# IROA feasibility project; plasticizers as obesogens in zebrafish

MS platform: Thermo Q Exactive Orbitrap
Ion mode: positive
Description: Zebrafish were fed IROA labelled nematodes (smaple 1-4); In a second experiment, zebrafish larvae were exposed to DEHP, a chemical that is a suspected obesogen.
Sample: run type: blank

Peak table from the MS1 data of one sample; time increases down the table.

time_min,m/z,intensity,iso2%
8.67,168.055,1.6e4,-
8.68,150.043,2.8e4,-
8.69,423.272,1.6e4,-
8.69,329.156,2.3e4,-
8.70,146.096,3.4e4,-
8.71,137.132,1.9e4,-
8.71,176.143,2.1e4,-
8.71,139.052,7.4e4,-
8.72,221.609,5.5e4,-
8.72,212.141,3.6e4,-
8.72,201.096,5.6e4,-
8.72,385.219,3.2e4,-
8.72,109.065,1.7e4,-
8.73,181.099,8.2e4,-
8.73,361.190,2.7e4,-
8.73,163.998,1.6e4,-
8.73,222.110,1.7e4,-
8.74,90.506,7.6e4,-
8.74,73.532,5.9e4,-
8.74,102.063,4.7e4,-
8.74,212.117,2.0e4,-
8.74,245.137,3.1e4,-
8.74,285.130,2.4e4,-
8.75,115.123,1.6e4,-
8.76,102.060,7.9e4,-
8.76,147.044,4.7e4,-
8.76,109.101,1.8e4,-
8.76,123.040,4.9e4,-
8.77,90.507,6.5e4,-
8.77,238.113,3.3e4,-
8.77,156.049,3.0e4,-
8.77,459.255,2.7e4,-
8.77,108.536,3.9e4,-
8.77,99.557,3.2e4,-
8.77,99.526,3.0e4,-
8.77,90.020,2.1e4,-
8.77,109.516,2.1e4,-
8.77,177.134,2.1e4,-
8.77,235.152,1.6e4,-
8.78,155.070,5.9e4,-
8.78,167.557,2.3e4,-
8.78,112.037,2.0e4,-
8.78,90.503,7.9e4,-
8.78,99.505,3.1e4,-
8.78,118.984,2.3e4,-
8.78,101.509,2.0e4,-
8.79,194.174,1.3e5,-
8.79,121.557,9.4e4,-
8.79,100.529,4.0e4,-
8.79,102.509,3.6e4,-
8.79,142.571,2.8e4,-
8.79,158.552,2.0e4,-
8.79,142.123,6.8e4,-
8.79,101.096,5.8e4,-
8.79,140.054,5.7e4,-
8.79,130.086,4.7e4,-
8.79,119.054,3.1e4,-
8.79,131.064,2.8e4,-
8.79,106.539,2.7e4,-
8.79,167.107,2.3e4,-
8.79,83.085,2.2e4,-
8.79,99.559,2.1e4,-
8.79,83.536,7.1e4,-
8.79,83.517,6.1e4,-
8.79,139.111,1.8e4,-
8.80,90.548,8.2e4,-
8.80,201.088,7.8e4,-
8.80,91.504,3.2e4,-
8.80,145.122,3.1e4,-
8.80,88.525,2.1e4,-
8.80,103.507,1.6e4,-
8.80,83.037,6.6e4,-
8.80,247.084,5.2e4,-
8.81,95.085,2.2e4,-
8.82,188.128,2.2e4,-
8.82,109.022,1.1e5,-
8.82,217.133,6.0e4,-
8.82,193.083,2.5e4,-
8.82,238.114,2.0e4,-
8.82,419.262,1.7e4,-
8.83,103.526,2.3e4,-
8.83,82.519,2.1e4,-
8.83,83.038,3.4e4,-
8.84,329.156,2.4e4,-
8.84,183.101,1.7e4,-
8.84,128.546,2.1e4,-
8.86,73.532,6.0e4,-
8.86,363.237,1.7e4,-
8.86,197.115,5.7e4,-
8.86,175.133,3.7e4,-
8.86,285.130,3.1e4,-
8.87,205.133,2.1e4,-
8.87,101.509,2.0e4,-
8.87,83.517,6.0e4,-
8.87,85.076,2.3e4,-
8.88,251.125,2.2e4,-
8.88,111.055,1.6e4,-
8.89,225.109,1.8e4,-
8.89,90.507,6.8e4,-
8.90,171.564,3.9e4,-
